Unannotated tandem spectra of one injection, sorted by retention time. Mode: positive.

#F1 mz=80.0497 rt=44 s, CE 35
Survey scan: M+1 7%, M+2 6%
mz 80.050 intens 100
mz 53.039 intens 7

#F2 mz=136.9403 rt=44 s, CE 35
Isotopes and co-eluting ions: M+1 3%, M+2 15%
mz 103.046 intens 45
mz 95.086 intens 46
mz 81.070 intens 100
mz 79.000 intens 44

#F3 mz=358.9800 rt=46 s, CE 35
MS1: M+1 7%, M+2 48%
mz 358.981 intens 61
mz 354.055 intens 8
mz 352.814 intens 7
mz 346.765 intens 8
mz 331.800 intens 7
mz 328.979 intens 9
mz 307.664 intens 7
mz 262.974 intens 8
mz 229.974 intens 26
mz 203.025 intens 8
mz 169.865 intens 9
mz 116.053 intens 100
mz 112.896 intens 20
mz 88.022 intens 41
mz 87.021 intens 7
mz 59.991 intens 8

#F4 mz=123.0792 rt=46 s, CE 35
mz 82.053 intens 100
mz 80.050 intens 68
mz 61.051 intens 30
mz 57.021 intens 33

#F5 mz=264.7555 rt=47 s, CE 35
mz 219.249 intens 8
mz 175.812 intens 9
mz 160.903 intens 7
mz 136.992 intens 9
mz 116.891 intens 12
mz 114.893 intens 100
mz 112.896 intens 71
mz 112.095 intens 7
mz 99.059 intens 9
mz 71.086 intens 9
mz 62.069 intens 8

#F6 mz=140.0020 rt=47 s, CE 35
mz 105.141 intens 69
mz 102.971 intens 77
mz 70.078 intens 77
mz 69.034 intens 100

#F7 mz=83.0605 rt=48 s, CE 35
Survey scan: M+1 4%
mz 83.061 intens 100
mz 79.431 intens 41
mz 73.462 intens 33
mz 62.028 intens 44
mz 59.569 intens 32
mz 54.974 intens 36

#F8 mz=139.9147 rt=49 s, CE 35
mz 106.997 intens 40
mz 88.906 intens 46
mz 69.034 intens 100
mz 61.050 intens 34

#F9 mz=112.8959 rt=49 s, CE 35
mz 112.896 intens 100
mz 86.113 intens 10
mz 70.065 intens 11

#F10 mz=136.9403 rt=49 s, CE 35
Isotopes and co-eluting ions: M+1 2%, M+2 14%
mz 95.086 intens 30
mz 81.070 intens 100

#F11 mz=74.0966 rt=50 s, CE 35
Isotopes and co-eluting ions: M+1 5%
mz 74.097 intens 100
mz 58.265 intens 1

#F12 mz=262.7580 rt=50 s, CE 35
mz 159.148 intens 5
mz 114.894 intens 48
mz 112.896 intens 100
mz 80.109 intens 4
mz 59.049 intens 8
mz 57.070 intens 5

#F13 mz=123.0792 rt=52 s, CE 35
mz 96.045 intens 35
mz 82.053 intens 86
mz 80.050 intens 100

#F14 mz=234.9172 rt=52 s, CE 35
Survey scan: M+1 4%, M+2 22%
mz 166.369 intens 20
mz 165.379 intens 26
mz 136.941 intens 76
mz 101.060 intens 100
mz 82.264 intens 21
mz 76.644 intens 23
mz 67.197 intens 20
mz 61.122 intens 25
mz 59.049 intens 43

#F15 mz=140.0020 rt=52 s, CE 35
mz 113.121 intens 58
mz 81.283 intens 59
mz 73.938 intens 48
mz 69.034 intens 100
mz 65.338 intens 50
mz 57.422 intens 50

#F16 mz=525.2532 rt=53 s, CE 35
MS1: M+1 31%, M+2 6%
mz 525.255 intens 100
mz 445.293 intens 3

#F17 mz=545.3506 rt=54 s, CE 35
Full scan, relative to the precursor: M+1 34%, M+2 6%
mz 59.061 intens 100

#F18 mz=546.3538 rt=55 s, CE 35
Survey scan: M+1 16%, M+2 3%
mz 60.064 intens 5
mz 59.061 intens 100

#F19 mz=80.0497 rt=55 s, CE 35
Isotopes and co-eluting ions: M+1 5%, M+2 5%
mz 80.050 intens 100
mz 53.039 intens 8

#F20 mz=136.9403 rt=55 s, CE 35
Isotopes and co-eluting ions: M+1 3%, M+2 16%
mz 126.072 intens 39
mz 119.020 intens 39
mz 81.070 intens 100

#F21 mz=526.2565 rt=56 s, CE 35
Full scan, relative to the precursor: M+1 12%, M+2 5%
mz 526.258 intens 100
mz 446.298 intens 20
mz 445.294 intens 9
mz 259.964 intens 2
mz 150.022 intens 3
mz 150.006 intens 3
mz 149.998 intens 3
mz 149.981 intens 4
mz 149.973 intens 3
mz 84.881 intens 2
mz 71.080 intens 2
mz 62.066 intens 2
mz 62.013 intens 3
mz 61.003 intens 2
mz 57.070 intens 3

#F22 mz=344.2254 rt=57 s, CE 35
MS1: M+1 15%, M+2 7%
mz 340.087 intens 88
mz 316.226 intens 100
mz 287.845 intens 89
mz 263.754 intens 95
mz 229.082 intens 80
mz 150.073 intens 75
mz 57.933 intens 84
mz 51.969 intens 86
mz 51.936 intens 75

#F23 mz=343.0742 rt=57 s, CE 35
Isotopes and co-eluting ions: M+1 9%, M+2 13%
mz 271.137 intens 88
mz 177.142 intens 80
mz 150.002 intens 100
mz 149.995 intens 81
mz 125.162 intens 96
mz 83.085 intens 76

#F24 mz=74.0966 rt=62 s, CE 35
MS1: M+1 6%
mz 74.097 intens 100
mz 67.988 intens 3
mz 61.737 intens 3
mz 61.682 intens 3

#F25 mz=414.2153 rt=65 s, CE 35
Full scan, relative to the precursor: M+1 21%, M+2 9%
mz 414.217 intens 100
mz 119.086 intens 2

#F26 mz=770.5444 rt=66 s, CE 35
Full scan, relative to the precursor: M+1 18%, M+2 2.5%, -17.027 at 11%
mz 395.294 intens 3
mz 394.291 intens 5
mz 393.288 intens 3
mz 378.268 intens 49
mz 377.265 intens 100
mz 376.261 intens 65
mz 303.191 intens 4
mz 302.188 intens 4
mz 294.191 intens 3
mz 293.187 intens 3

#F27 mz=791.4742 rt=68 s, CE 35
mz 416.216 intens 100
mz 415.220 intens 75
mz 414.217 intens 49

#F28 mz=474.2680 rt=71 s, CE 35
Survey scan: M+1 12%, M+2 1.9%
mz 60.064 intens 5
mz 60.058 intens 2
mz 59.061 intens 100

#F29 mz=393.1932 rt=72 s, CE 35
mz 376.261 intens 100
mz 302.187 intens 10
mz 293.187 intens 5
mz 292.203 intens 4
mz 275.176 intens 4
mz 218.130 intens 2
mz 209.129 intens 5
mz 57.070 intens 4

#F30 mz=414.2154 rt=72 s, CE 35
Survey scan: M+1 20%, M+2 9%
mz 414.217 intens 100
mz 119.086 intens 1

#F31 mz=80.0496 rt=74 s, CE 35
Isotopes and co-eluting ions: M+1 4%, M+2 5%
mz 80.050 intens 100
mz 53.039 intens 7

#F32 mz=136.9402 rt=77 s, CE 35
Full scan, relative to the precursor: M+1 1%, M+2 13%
mz 95.086 intens 58
mz 81.070 intens 100

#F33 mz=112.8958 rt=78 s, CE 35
mz 91.784 intens 91
mz 84.929 intens 86
mz 82.467 intens 77
mz 81.888 intens 86
mz 75.824 intens 79
mz 74.802 intens 82
mz 70.450 intens 94
mz 67.537 intens 83
mz 66.783 intens 85
mz 64.700 intens 100
mz 54.861 intens 94

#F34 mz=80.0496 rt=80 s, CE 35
mz 80.050 intens 100
mz 53.039 intens 7

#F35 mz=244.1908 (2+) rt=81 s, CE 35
mz 226.181 intens 100
mz 208.170 intens 12
mz 198.186 intens 5
mz 181.159 intens 4
mz 180.175 intens 23
mz 173.133 intens 4
mz 163.149 intens 12
mz 121.102 intens 7
mz 107.086 intens 8
mz 102.092 intens 9
mz 97.102 intens 7
mz 95.086 intens 11
mz 93.070 intens 6
mz 83.086 intens 12
mz 81.070 intens 14
mz 79.055 intens 4
mz 69.070 intens 7
mz 67.055 intens 5

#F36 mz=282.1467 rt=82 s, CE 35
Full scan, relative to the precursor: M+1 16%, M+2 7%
mz 282.146 intens 59
mz 223.212 intens 57
mz 168.190 intens 60
mz 155.158 intens 56
mz 134.097 intens 100
mz 122.889 intens 54
mz 64.040 intens 54

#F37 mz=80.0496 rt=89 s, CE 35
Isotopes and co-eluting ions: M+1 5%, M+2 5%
mz 80.050 intens 100
mz 53.039 intens 7

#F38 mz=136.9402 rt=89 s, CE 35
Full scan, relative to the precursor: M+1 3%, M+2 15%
mz 119.036 intens 83
mz 100.039 intens 46
mz 95.086 intens 100
mz 90.968 intens 45
mz 81.070 intens 92

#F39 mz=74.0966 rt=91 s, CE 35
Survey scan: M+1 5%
mz 74.097 intens 100
mz 70.082 intens 2

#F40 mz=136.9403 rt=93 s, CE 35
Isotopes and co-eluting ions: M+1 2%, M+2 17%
mz 120.853 intens 38
mz 119.036 intens 55
mz 105.958 intens 38
mz 95.086 intens 59
mz 81.070 intens 100
mz 61.945 intens 42

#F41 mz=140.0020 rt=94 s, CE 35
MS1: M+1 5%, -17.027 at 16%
mz 101.436 intens 45
mz 88.713 intens 41
mz 85.482 intens 44
mz 80.443 intens 44
mz 79.647 intens 38
mz 76.432 intens 39
mz 73.200 intens 39
mz 70.725 intens 38
mz 69.034 intens 100
mz 63.520 intens 35
mz 63.002 intens 40
mz 62.723 intens 42
mz 58.057 intens 44

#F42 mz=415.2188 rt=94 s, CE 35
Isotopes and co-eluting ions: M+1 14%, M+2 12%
mz 415.220 intens 100
mz 200.012 intens 8
mz 119.086 intens 13
mz 114.894 intens 23
mz 112.896 intens 28
mz 82.115 intens 8

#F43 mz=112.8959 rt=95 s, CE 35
mz 112.896 intens 100
mz 85.860 intens 13
mz 73.154 intens 12
mz 71.438 intens 12
mz 61.645 intens 14
mz 59.039 intens 13
mz 51.385 intens 11

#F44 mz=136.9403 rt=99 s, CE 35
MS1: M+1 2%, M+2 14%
mz 119.035 intens 43
mz 81.070 intens 100
mz 74.008 intens 28

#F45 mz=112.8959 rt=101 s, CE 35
mz 112.896 intens 100
mz 70.065 intens 13
mz 54.940 intens 13
mz 52.970 intens 12

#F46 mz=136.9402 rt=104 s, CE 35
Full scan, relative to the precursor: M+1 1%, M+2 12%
mz 119.036 intens 100
mz 110.035 intens 94
mz 95.086 intens 36
mz 94.040 intens 66
mz 82.040 intens 31
mz 81.879 intens 26
mz 81.070 intens 75
mz 77.940 intens 26
mz 55.029 intens 33

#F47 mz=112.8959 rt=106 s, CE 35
mz 112.896 intens 100
mz 88.574 intens 19
mz 70.661 intens 18
mz 70.065 intens 22
mz 62.294 intens 25
mz 55.711 intens 19
mz 51.546 intens 20

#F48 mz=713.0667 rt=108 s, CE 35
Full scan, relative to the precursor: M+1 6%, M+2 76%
mz 393.051 intens 6
mz 342.045 intens 6
mz 340.049 intens 30
mz 338.051 intens 35
mz 336.054 intens 10
mz 289.042 intens 7
mz 287.045 intens 56
mz 285.048 intens 100
mz 283.051 intens 41
mz 232.044 intens 9
mz 230.047 intens 7
mz 181.038 intens 14
mz 179.041 intens 62
mz 177.044 intens 54
mz 105.091 intens 6
mz 90.061 intens 15
mz 88.064 intens 45
mz 71.037 intens 15

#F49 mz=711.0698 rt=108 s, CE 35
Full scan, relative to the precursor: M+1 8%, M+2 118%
mz 393.052 intens 4
mz 391.056 intens 5
mz 340.048 intens 16
mz 338.051 intens 40
mz 336.054 intens 23
mz 287.045 intens 27
mz 285.048 intens 100
mz 283.051 intens 72
mz 232.045 intens 7
mz 230.047 intens 9
mz 194.071 intens 3
mz 181.038 intens 4
mz 179.041 intens 43
mz 177.044 intens 70
mz 105.091 intens 5
mz 90.061 intens 8
mz 88.064 intens 45
mz 71.037 intens 15

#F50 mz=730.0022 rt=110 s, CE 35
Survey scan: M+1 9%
mz 723.683 intens 4
mz 589.521 intens 4
mz 552.246 intens 4
mz 358.981 intens 42
mz 356.984 intens 65
mz 356.962 intens 6
mz 305.977 intens 53
mz 303.980 intens 85
mz 252.974 intens 9
mz 250.976 intens 20
mz 199.971 intens 11
mz 197.974 intens 58
mz 126.020 intens 7
mz 110.991 intens 8
mz 109.977 intens 4
mz 108.993 intens 100
mz 91.967 intens 68
mz 55.990 intens 4

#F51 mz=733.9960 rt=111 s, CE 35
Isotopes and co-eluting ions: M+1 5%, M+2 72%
mz 362.975 intens 11
mz 360.978 intens 53
mz 358.981 intens 56
mz 356.983 intens 14
mz 307.974 intens 42
mz 305.977 intens 77
mz 303.980 intens 32
mz 252.974 intens 18
mz 250.977 intens 10
mz 201.968 intens 12
mz 199.971 intens 45
mz 197.973 intens 37
mz 126.020 intens 9
mz 110.991 intens 35
mz 109.977 intens 7
mz 108.993 intens 100
mz 93.964 intens 23
mz 91.967 intens 75

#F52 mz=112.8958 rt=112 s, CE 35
mz 112.896 intens 100
mz 77.049 intens 24
mz 73.895 intens 27

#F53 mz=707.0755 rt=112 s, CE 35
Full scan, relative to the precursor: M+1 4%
mz 389.057 intens 6
mz 336.054 intens 38
mz 283.051 intens 100
mz 230.047 intens 10
mz 194.071 intens 3
mz 177.044 intens 61
mz 105.091 intens 3
mz 88.064 intens 22
mz 71.037 intens 6

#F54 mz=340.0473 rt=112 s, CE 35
mz 322.249 intens 81
mz 198.249 intens 43
mz 166.073 intens 100
mz 123.107 intens 38
mz 121.984 intens 33
mz 114.893 intens 48
mz 101.880 intens 34
mz 96.937 intens 39
mz 88.064 intens 50
mz 78.946 intens 31
mz 51.970 intens 35

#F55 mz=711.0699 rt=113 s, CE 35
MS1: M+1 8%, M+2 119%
mz 391.055 intens 7
mz 340.049 intens 14
mz 338.051 intens 40
mz 336.054 intens 21
mz 287.045 intens 25
mz 285.048 intens 100
mz 283.051 intens 74
mz 232.045 intens 9
mz 230.048 intens 11
mz 194.071 intens 4
mz 181.038 intens 5
mz 179.041 intens 52
mz 177.044 intens 78
mz 124.041 intens 3
mz 105.091 intens 4
mz 90.061 intens 7
mz 88.064 intens 44
mz 71.037 intens 18

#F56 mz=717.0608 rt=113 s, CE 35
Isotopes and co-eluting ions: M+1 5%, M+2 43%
mz 576.509 intens 8
mz 575.506 intens 13
mz 342.045 intens 30
mz 340.049 intens 36
mz 338.052 intens 13
mz 289.042 intens 44
mz 287.045 intens 100
mz 285.048 intens 61
mz 283.051 intens 10
mz 234.042 intens 10
mz 232.045 intens 10
mz 181.038 intens 44
mz 179.041 intens 76
mz 177.044 intens 34
mz 90.061 intens 24
mz 88.064 intens 36
mz 73.034 intens 8
mz 71.037 intens 12

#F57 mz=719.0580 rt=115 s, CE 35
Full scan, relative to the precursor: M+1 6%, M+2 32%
mz 578.525 intens 7
mz 577.520 intens 13
mz 344.043 intens 15
mz 342.046 intens 34
mz 340.049 intens 25
mz 291.040 intens 16
mz 289.042 intens 77
mz 287.045 intens 100
mz 285.048 intens 40
mz 234.041 intens 10
mz 183.036 intens 11
mz 181.038 intens 51
mz 179.041 intens 60
mz 177.044 intens 18
mz 90.061 intens 33
mz 88.064 intens 36
mz 73.035 intens 10
mz 71.037 intens 11

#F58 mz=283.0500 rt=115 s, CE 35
mz 213.271 intens 97
mz 213.119 intens 90
mz 142.869 intens 100
mz 71.051 intens 94

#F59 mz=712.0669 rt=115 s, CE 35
mz 391.055 intens 12
mz 340.049 intens 28
mz 339.050 intens 17
mz 338.051 intens 56
mz 337.053 intens 8
mz 336.054 intens 22
mz 287.045 intens 41
mz 286.044 intens 19
mz 285.048 intens 100
mz 284.047 intens 13
mz 283.051 intens 62
mz 232.045 intens 8
mz 181.038 intens 9
mz 179.041 intens 64
mz 177.044 intens 78
mz 90.061 intens 11
mz 88.064 intens 34
mz 71.037 intens 20

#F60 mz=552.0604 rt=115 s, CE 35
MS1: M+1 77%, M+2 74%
mz 513.473 intens 14
mz 481.568 intens 14
mz 417.410 intens 14
mz 391.053 intens 18
mz 340.048 intens 30
mz 338.051 intens 52
mz 336.055 intens 19
mz 287.045 intens 44
mz 285.048 intens 100
mz 283.050 intens 68
mz 181.038 intens 22
mz 179.041 intens 90
mz 177.044 intens 87
mz 90.061 intens 18
mz 88.064 intens 86
mz 75.009 intens 13
mz 71.037 intens 31
mz 57.039 intens 14

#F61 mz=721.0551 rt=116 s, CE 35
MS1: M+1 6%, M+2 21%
mz 356.983 intens 10
mz 346.039 intens 8
mz 344.043 intens 31
mz 342.046 intens 35
mz 340.048 intens 16
mz 291.039 intens 36
mz 289.042 intens 100
mz 287.045 intens 73
mz 285.048 intens 14
mz 234.042 intens 8
mz 183.035 intens 18
mz 181.038 intens 62
mz 179.041 intens 66
mz 177.044 intens 15
mz 90.061 intens 38
mz 88.064 intens 32
mz 73.034 intens 12
mz 71.037 intens 11

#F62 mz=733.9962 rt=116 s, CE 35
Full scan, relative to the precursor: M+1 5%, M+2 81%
mz 362.975 intens 10
mz 360.978 intens 52
mz 358.981 intens 61
mz 356.984 intens 16
mz 307.975 intens 49
mz 305.978 intens 77
mz 303.980 intens 32
mz 254.971 intens 8
mz 252.974 intens 19
mz 250.977 intens 9
mz 201.968 intens 12
mz 199.971 intens 46
mz 197.973 intens 38
mz 126.020 intens 11
mz 110.991 intens 32
mz 108.993 intens 100
mz 93.964 intens 19
mz 91.967 intens 63

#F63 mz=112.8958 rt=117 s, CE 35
mz 112.896 intens 100
mz 89.529 intens 69
mz 78.697 intens 67
mz 70.376 intens 65
mz 67.297 intens 75
mz 60.756 intens 62
mz 60.104 intens 77
mz 59.501 intens 71
mz 54.185 intens 57
mz 53.331 intens 64

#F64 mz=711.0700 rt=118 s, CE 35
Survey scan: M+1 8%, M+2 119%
mz 391.055 intens 5
mz 340.049 intens 14
mz 338.051 intens 42
mz 336.054 intens 21
mz 287.045 intens 24
mz 285.048 intens 100
mz 283.051 intens 70
mz 232.045 intens 9
mz 230.048 intens 9
mz 196.068 intens 3
mz 194.071 intens 4
mz 181.038 intens 5
mz 179.041 intens 49
mz 177.044 intens 75
mz 105.091 intens 3
mz 90.061 intens 7
mz 88.064 intens 37
mz 71.037 intens 16

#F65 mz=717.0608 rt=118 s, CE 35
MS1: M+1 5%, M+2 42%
mz 344.043 intens 7
mz 342.046 intens 32
mz 340.048 intens 38
mz 338.051 intens 16
mz 291.039 intens 6
mz 289.042 intens 50
mz 287.045 intens 100
mz 285.048 intens 64
mz 283.051 intens 10
mz 234.042 intens 9
mz 232.045 intens 7
mz 181.038 intens 43
mz 179.041 intens 74
mz 177.044 intens 32
mz 90.061 intens 25
mz 88.064 intens 41
mz 73.034 intens 9
mz 71.037 intens 15

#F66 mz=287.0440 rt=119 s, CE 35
mz 152.963 intens 100
mz 111.231 intens 90
mz 105.865 intens 93
mz 85.663 intens 80
mz 71.392 intens 89
mz 53.852 intens 96
mz 53.515 intens 85

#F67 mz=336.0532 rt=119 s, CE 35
mz 264.149 intens 37
mz 223.947 intens 28
mz 114.894 intens 38
mz 112.896 intens 100
mz 103.076 intens 52
mz 88.064 intens 36
mz 85.102 intens 37
mz 72.076 intens 25
mz 71.086 intens 51
mz 59.049 intens 95
mz 57.070 intens 54
mz 55.064 intens 27

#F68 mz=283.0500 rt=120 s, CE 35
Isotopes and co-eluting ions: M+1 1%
mz 130.988 intens 93
mz 106.040 intens 99
mz 78.939 intens 100
mz 74.108 intens 90
mz 72.899 intens 84
mz 71.028 intens 90

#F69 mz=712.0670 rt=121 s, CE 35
mz 391.056 intens 11
mz 340.048 intens 27
mz 339.049 intens 10
mz 338.051 intens 41
mz 337.053 intens 8
mz 336.055 intens 16
mz 287.045 intens 42
mz 286.044 intens 15
mz 285.048 intens 100
mz 284.046 intens 8
mz 283.051 intens 56
mz 232.044 intens 9
mz 181.038 intens 10
mz 179.041 intens 50
mz 177.044 intens 73
mz 90.061 intens 13
mz 88.064 intens 48
mz 71.037 intens 17

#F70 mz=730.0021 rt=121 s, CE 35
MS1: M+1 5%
mz 657.301 intens 3
mz 413.025 intens 3
mz 358.981 intens 46
mz 356.984 intens 51
mz 305.977 intens 55
mz 303.980 intens 69
mz 252.974 intens 10
mz 250.977 intens 19
mz 199.971 intens 17
mz 197.973 intens 56
mz 128.017 intens 4
mz 126.020 intens 10
mz 110.990 intens 11
mz 109.977 intens 4
mz 108.993 intens 100
mz 93.964 intens 4
mz 91.967 intens 60
mz 55.990 intens 5

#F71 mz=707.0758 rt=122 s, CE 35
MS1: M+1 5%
mz 389.057 intens 6
mz 336.054 intens 38
mz 283.051 intens 100
mz 230.048 intens 10
mz 194.071 intens 4
mz 177.044 intens 58
mz 124.041 intens 2
mz 105.091 intens 2
mz 88.064 intens 28
mz 71.037 intens 9

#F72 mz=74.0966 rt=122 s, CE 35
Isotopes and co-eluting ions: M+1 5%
mz 74.097 intens 100
mz 74.060 intens 8

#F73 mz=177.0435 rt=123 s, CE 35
mz 173.546 intens 100
mz 127.509 intens 25
mz 92.451 intens 25
mz 67.459 intens 25
mz 50.565 intens 25

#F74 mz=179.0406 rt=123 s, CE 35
mz 138.935 intens 100
mz 89.953 intens 81
mz 61.934 intens 98
mz 52.994 intens 81

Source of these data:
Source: Vibrio cholerae
Mass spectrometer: Thermo Fusion Orbitrap
Study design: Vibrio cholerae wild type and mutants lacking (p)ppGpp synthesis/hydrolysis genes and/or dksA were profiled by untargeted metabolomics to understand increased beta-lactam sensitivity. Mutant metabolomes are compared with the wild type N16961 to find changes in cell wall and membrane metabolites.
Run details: material: bacterial cells; strain: N16961 background; genotype: wild type; method: hilic pos
Title: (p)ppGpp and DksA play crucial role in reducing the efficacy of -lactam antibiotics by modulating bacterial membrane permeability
